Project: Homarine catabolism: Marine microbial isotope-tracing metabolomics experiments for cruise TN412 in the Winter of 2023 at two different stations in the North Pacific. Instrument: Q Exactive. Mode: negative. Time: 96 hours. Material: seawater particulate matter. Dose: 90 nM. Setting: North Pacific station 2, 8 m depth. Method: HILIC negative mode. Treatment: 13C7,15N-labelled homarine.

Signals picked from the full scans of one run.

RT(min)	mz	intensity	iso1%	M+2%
0.08	116.927	4.4e7	-	-
0.08	68.013	8.1e6	-	-
0.08	61.987	6.9e6	-	-
0.08	82.953	3.7e6	-	-
0.08	80.964	3.6e6	-	-
0.08	136.051	2.4e6	-	-
0.08	82.029	2.0e6	-	-
0.08	99.925	1.9e6	-	-
0.08	108.019	1.6e6	-	-
0.08	96.008	1.6e6	-	-
0.08	84.950	1.5e6	-	-
0.08	75.008	1.1e6	-	-
0.08	85.999	7.1e5	-	-
0.08	114.019	6.5e5	-	-
0.08	72.992	6.5e5	-	-
0.13	294.904	2.5e7	-	-
0.13	334.896	2.1e7	3	2
0.13	546.825	3.8e6	5	-
0.13	314.900	1.8e6	-	-
0.13	348.388	1.5e6	45	-
0.13	272.922	1.0e6	-	-
0.13	484.851	9.4e5	-	-
0.13	560.316	8.7e5	-	-
0.13	135.944	5.1e5	-	-
0.14	400.868	3.6e7	5	2
0.14	347.886	1.6e7	4	-
0.14	367.882	1.6e7	5	-
0.14	612.797	1.2e7	8	2
0.14	440.861	9.9e6	4	3
0.14	100.984	9.2e6	-	-
0.14	506.832	7.0e6	6	-
0.14	559.814	5.2e6	-	-
0.14	144.975	5.2e6	-	-
0.14	718.762	5.1e6	8	-
0.14	824.726	4.9e6	12	4
0.14	579.810	4.9e6	8	-
0.14	665.779	4.3e6	12	-
0.14	632.793	4.0e6	13	-
0.14	685.775	3.1e6	-	-
0.14	206.949	3.0e6	-	-
0.14	738.758	2.6e6	12	-
0.14	312.914	2.4e6	-	-
0.14	453.850	2.2e6	-	-
0.14	96.959	1.9e6	-	-
0.14	771.743	1.9e6	12	-
0.14	401.370	1.9e6	-	-
0.14	791.740	1.4e6	-	-
0.14	526.828	1.3e6	13	-
0.14	683.440	1.3e6	-	-
0.14	654.788	1.2e6	12	-
0.14	844.722	1.1e6	16	-
0.14	613.298	8.8e5	101	-
0.14	696.774	7.8e5	-	-
0.14	100.000	7.7e5	-	-
0.14	601.806	7.3e5	-	-
0.14	719.263	6.9e5	62	-
0.14	877.707	6.8e5	-	-
0.14	789.404	6.4e5	-	-
0.14	802.738	6.0e5	-	-
0.14	686.277	5.7e5	-	-
0.14	633.294	5.5e5	91	-
0.16	368.384	1.2e6	71	-
0.17	255.233	6.4e5	20	-
0.19	295.907	7.6e5	-	-
0.20	61.001	5.0e5	-	-
0.23	61.995	5.9e6	-	-
0.23	145.983	9.7e5	-	-
0.25	80.011	1.6e6	-	-
0.30	94.979	6.9e5	-	-
0.39	140.977	1.2e6	-	-
0.41	132.056	6.4e5	-	-
0.44	94.979	6.2e5	-	-
0.55	61.987	1.9e6	-	-
0.67	94.979	6.6e5	-	-
0.76	61.987	2.1e6	-	-
0.84	61.017	5.3e5	-	-
1.04	91.029	1.0e6	-	-
1.35	91.029	8.7e5	-	-
1.35	80.011	7.9e5	-	-
1.41	61.987	2.2e6	-	-
1.42	247.170	2.7e6	18	-
1.42	317.212	1.0e6	26	-
1.42	315.197	5.0e5	19	-
1.44	267.197	1.6e6	18	-
1.47	291.197	5.7e5	21	-
1.48	331.192	1.4e6	22	-
1.48	269.212	1.2e6	-	-
1.48	199.170	7.9e5	15	-
1.48	80.011	6.9e5	-	-
1.50	265.181	6.7e5	18	-
1.51	261.150	8.8e5	18	-
1.53	333.207	2.9e6	22	3
1.53	263.165	1.2e6	19	-
1.53	223.020	9.7e5	-	-
1.53	347.187	6.1e5	-	-
1.54	349.202	9.5e5	21	-
1.54	81.045	9.0e5	4	-
1.54	66.009	4.9e5	-	-
1.56	91.029	1.3e6	-	-
1.56	132.056	9.4e5	-	-
1.56	171.138	5.0e5	13	-
1.59	209.095	5.3e5	-	-
1.62	194.043	1.0e6	18	-
1.64	157.123	1.8e6	11	-
1.64	120.056	7.5e5	-	-
1.64	165.091	6.8e5	11	-
1.64	279.160	6.3e5	-	-
1.65	105.045	5.8e5	-	-
1.71	351.218	6.0e5	27	-
1.73	143.107	7.4e5	9	-
1.81	61.987	2.1e6	-	-
1.82	91.029	1.1e6	-	-
1.82	159.084	1.0e6	9	-
1.87	61.987	2.1e6	-	-
1.87	243.171	4.9e5	15	-
1.95	207.012	1.1e6	9	5
2.09	120.056	6.0e5	-	-
2.12	61.987	2.2e6	-	-
2.15	81.045	5.4e5	-	-
2.16	91.029	1.2e6	-	-
2.16	132.056	8.6e5	-	-
2.16	105.045	5.8e5	-	-
2.16	121.051	5.7e5	-	-
2.18	115.075	7.4e5	9	-
2.23	91.021	3.7e6	-	-
2.27	155.071	1.4e6	10	-
2.27	183.102	7.4e5	9	-
2.27	135.044	5.8e5	-	-
2.29	237.124	5.3e5	14	-
2.29	215.118	5.2e5	23	-
2.30	101.060	5.1e5	-	-
2.32	80.011	5.3e5	-	-
2.36	91.029	8.5e5	-	-
2.44	61.987	2.1e6	-	-
2.55	61.987	2.2e6	-	-
2.73	91.029	1.3e6	-	-
2.73	65.013	1.3e6	-	-
2.73	120.056	6.7e5	-	-
2.73	81.045	6.1e5	-	-
2.73	82.029	5.0e5	-	-
2.83	120.056	7.9e5	-	-
2.83	105.045	5.7e5	-	-
2.83	121.051	5.4e5	-	-
2.88	61.987	2.2e6	-	-
2.97	61.987	2.1e6	-	-
3.03	61.987	2.1e6	-	-
3.03	121.051	6.8e5	6	-
3.12	81.045	6.7e5	-	-
3.14	65.013	1.4e6	-	-
3.14	136.051	5.1e5	-	-
3.15	91.029	1.7e6	-	-
3.15	132.056	1.2e6	-	-
3.15	105.045	7.4e5	-	-
3.15	148.051	4.9e5	-	-
3.24	61.987	2.1e6	-	-
3.35	91.029	1.6e6	-	-
3.41	61.987	2.2e6	-	-
3.46	248.973	1.6e7	-	-
3.47	61.987	2.2e6	-	-
3.49	132.056	1.6e6	8	5
3.49	120.056	1.2e6	-	-
3.49	105.045	8.9e5	-	-
3.49	121.051	8.8e5	5	-
3.49	107.043	8.3e5	-	-
3.49	81.045	7.5e5	-	-
3.49	68.013	7.5e5	-	-
3.49	133.051	7.4e5	-	-
3.49	82.029	6.2e5	-	-
3.61	196.910	5.0e5	-	-
3.64	132.056	9.0e5	-	-
3.78	61.987	2.0e6	-	-
3.86	66.009	5.2e5	-	-
3.87	81.045	6.5e5	-	-
3.89	120.056	9.4e5	-	-
3.89	105.045	7.7e5	-	-
3.89	133.051	7.0e5	8	-
3.95	61.987	2.1e6	-	-
4.07	105.045	6.5e5	-	-
4.11	61.987	2.3e6	-	-
4.18	81.045	7.1e5	-	-
4.20	61.987	2.4e6	-	-
4.49	61.987	2.3e6	-	-
4.53	61.987	2.2e6	-	-
4.59	120.056	7.7e5	-	-
4.61	81.045	8.0e5	-	-
4.78	132.056	1.6e6	-	-
4.78	105.045	1.1e6	-	-
4.78	120.056	1.0e6	-	-
4.78	81.045	6.6e5	-	-
4.78	136.051	5.9e5	-	-
4.78	123.055	5.6e5	-	-
4.78	171.067	5.5e5	9	-
4.78	148.051	5.5e5	9	-
4.78	157.051	5.1e5	-	-
4.82	61.987	2.3e6	-	-
4.90	82.029	5.3e5	-	-
4.92	61.987	2.2e6	-	-
4.99	61.987	2.2e6	-	-
5.02	91.029	1.8e6	-	-
5.02	65.013	1.5e6	4	-
5.02	145.051	8.4e5	-	-
5.02	81.045	7.4e5	-	-
5.02	68.013	6.6e5	-	-
5.04	107.043	6.8e5	-	-
5.08	121.051	8.3e5	5	-
5.16	81.045	7.2e5	-	-
5.21	134.046	7.1e5	-	-
5.24	105.045	9.0e5	-	-
5.25	80.964	6.3e5	-	-
5.27	134.046	7.8e5	7	-
5.28	61.987	2.6e6	-	-
5.36	61.987	2.5e6	-	-
5.36	100.984	6.8e5	-	-
5.48	126.904	1.1e6	-	-
5.53	91.029	1.0e6	-	-
5.57	91.029	1.4e6	-	-
5.57	105.045	6.4e5	-	-
5.66	146.965	1.5e6	-	-
5.68	61.987	3.5e7	0	1
5.82	91.029	2.1e6	-	-
5.82	105.045	9.2e5	-	-
5.82	133.051	8.3e5	-	-
5.82	81.045	7.7e5	-	-
5.82	163.062	6.9e5	-	-
5.83	100.984	5.6e5	-	-
5.88	68.013	6.2e5	-	-
5.88	120.056	5.5e5	-	-
5.95	81.045	5.1e5	-	-
6.05	81.045	5.3e5	-	-
6.12	105.045	6.0e5	-	-
6.15	71.013	7.4e5	-	-
6.23	100.984	5.8e5	-	-
6.33	91.029	1.7e6	-	-
6.33	132.056	1.4e6	-	-
6.33	81.045	1.0e6	-	-
6.33	68.013	9.9e5	-	-
6.33	121.051	9.0e5	4	-
6.33	120.056	8.9e5	-	-
6.33	145.051	8.4e5	9	-
6.33	66.009	7.8e5	-	-
6.33	136.051	7.1e5	6	-
6.33	107.043	6.6e5	6	20
6.33	124.051	6.2e5	-	-
6.33	82.029	5.9e5	-	-
6.33	133.051	5.8e5	-	-
6.33	111.055	5.8e5	-	-
6.33	150.066	5.5e5	-	-
6.33	123.055	4.9e5	7	-
6.50	100.984	5.5e5	-	-
6.55	91.029	1.5e6	-	-
6.55	132.056	1.1e6	-	-
6.55	120.056	7.1e5	9	7
6.59	61.987	2.4e6	-	-
6.59	164.071	6.7e5	10	-
6.59	100.984	5.5e5	-	-
6.70	91.029	1.1e6	-	-
6.70	132.056	8.5e5	-	-
6.70	100.984	5.4e5	-	-
6.82	61.987	2.4e6	-	-
6.88	132.056	1.2e6	-	-
6.88	121.051	7.8e5	8	-
6.88	120.056	7.6e5	-	-
6.90	100.984	5.2e5	-	-
7.05	100.984	5.3e5	-	-
7.10	91.029	1.2e6	-	-
7.18	100.984	5.2e5	-	-
7.24	91.029	1.3e6	-	-
7.24	135.030	5.6e5	9	-
7.29	61.987	2.3e6	-	-
7.32	91.029	1.1e6	-	-
7.32	159.029	6.3e5	-	-
7.39	100.984	5.2e5	-	-
7.44	61.987	2.5e6	-	-
7.58	130.086	8.4e5	-	-
7.70	166.054	1.9e6	7	6
7.72	91.029	8.2e5	-	-
7.72	121.051	8.1e5	-	-
7.72	145.051	5.8e5	-	-
7.72	133.051	5.2e5	-	-
7.72	122.966	4.9e5	-	-
7.73	100.984	5.5e5	-	-
7.93	91.029	6.1e5	-	-
8.02	91.029	7.7e5	-	-
8.04	61.987	2.3e6	-	-
8.10	161.045	5.1e5	6	-
8.13	132.056	8.0e5	-	-
8.18	124.990	3.4e7	2	5
8.18	94.979	5.0e6	-	-
8.18	91.029	8.3e5	-	-
8.18	79.956	8.3e5	-	-
8.18	106.980	7.0e5	-	-
8.18	272.972	6.8e5	-	-
8.19	132.056	7.1e5	-	-
8.37	106.980	5.5e5	-	-
8.57	61.987	2.2e6	-	-
8.59	105.045	6.4e5	-	-
8.65	82.029	5.5e5	-	-
8.68	91.029	1.5e6	6	-
8.68	65.013	1.1e6	-	-
8.68	68.013	7.3e5	-	-
8.68	121.051	6.0e5	6	-
8.68	81.045	5.5e5	-	-
8.69	61.987	2.3e6	-	-
8.83	91.029	1.3e6	-	-
8.83	66.009	5.4e5	-	-
8.85	61.987	2.4e6	-	-
8.85	132.056	1.7e6	9	-
8.85	121.051	1.4e6	-	-
8.85	145.051	8.6e5	8	5
8.85	133.051	7.7e5	-	-
8.85	120.056	7.4e5	-	-
8.85	148.051	6.1e5	-	-
8.85	136.051	6.0e5	-	-
8.85	163.062	6.0e5	-	-
8.85	171.067	5.7e5	-	-
8.85	122.967	5.6e5	-	-
8.85	100.984	5.6e5	-	-
8.85	157.051	5.1e5	-	-
8.85	159.067	4.9e5	-	-
8.97	61.987	2.1e6	-	-
8.97	76.969	5.4e5	-	-
9.08	91.029	1.0e6	-	-
9.09	121.051	1.2e6	-	-
9.09	145.051	1.0e6	-	-
9.09	122.967	6.0e5	-	-
9.09	66.009	6.0e5	-	-
9.09	159.067	5.0e5	-	-
9.20	61.987	1.3e6	-	-
9.31	62.996	4.4e6	-	-
9.31	142.916	3.1e6	-	-
9.31	140.918	2.9e6	-	-
9.31	152.995	7.3e5	-	-
9.31	264.737	6.8e5	-	-
9.31	262.739	5.3e5	12	-
9.35	182.824	2.6e6	-	-
9.35	184.822	1.3e6	-	-
9.35	61.996	5.4e5	-	-
9.37	80.916	3.7e7	-	-
9.37	78.918	3.2e7	-	-
9.37	180.826	1.4e6	-	-
9.38	61.987	1.1e6	-	-
9.40	155.001	8.7e6	4	5
9.40	121.051	6.9e5	-	-
9.51	61.016	5.2e5	-	-
9.71	132.056	2.1e6	7	-
9.71	91.029	1.3e6	-	-
9.71	121.051	1.2e6	-	-
9.71	145.051	1.0e6	6	-
9.71	133.051	8.6e5	-	-
9.71	171.067	7.7e5	-	-
9.71	157.051	6.9e5	-	-
9.71	159.067	6.7e5	-	-
9.71	105.045	6.0e5	-	-
9.71	147.067	5.0e5	-	-
9.77	76.969	4.9e5	-	-
9.80	74.993	7.0e5	-	-
9.82	91.029	7.4e5	-	-
9.89	132.056	2.0e6	9	-
9.89	61.987	1.6e6	-	-
9.89	121.051	1.4e6	-	-
9.89	145.051	1.2e6	-	-
9.89	74.993	7.9e5	-	-
9.89	133.051	7.2e5	-	-
9.89	171.067	6.8e5	8	-
9.89	157.051	6.3e5	-	-
9.89	159.067	5.9e5	-	-
9.89	66.009	5.7e5	-	-
9.89	90.970	5.3e5	-	-
9.89	173.083	5.3e5	-	-
9.89	81.045	5.2e5	-	-
9.94	91.029	1.2e6	6	-
9.94	65.013	7.8e5	-	-
9.94	68.013	5.5e5	-	-
9.98	61.987	1.1e6	-	-
10.01	152.995	1.1e6	3	-
10.09	197.807	1.4e6	-	-
10.09	91.029	1.2e6	-	-
10.09	195.810	1.1e6	-	-
10.09	145.051	1.0e6	9	-
10.09	122.967	9.6e5	-	-
10.09	74.993	9.5e5	-	-
10.09	100.984	8.1e5	-	-
10.09	148.051	7.4e5	-	-
10.09	120.056	7.1e5	7	-
10.09	136.051	6.7e5	-	-
10.09	199.805	6.6e5	-	-
10.09	163.062	6.1e5	-	-
10.09	66.009	5.8e5	-	-
10.09	105.045	5.7e5	-	-
10.15	134.894	5.4e5	-	-
10.17	155.001	1.3e7	4	4
10.21	215.032	8.7e5	-	-
10.26	155.910	7.2e5	13	84
10.26	212.948	5.2e5	17	50
10.30	197.807	3.4e6	-	-
10.30	195.810	2.7e6	-	-
10.30	162.838	2.0e6	-	-
10.30	160.841	2.0e6	-	-
10.30	78.918	7.5e5	-	-
10.35	91.029	6.3e5	-	-
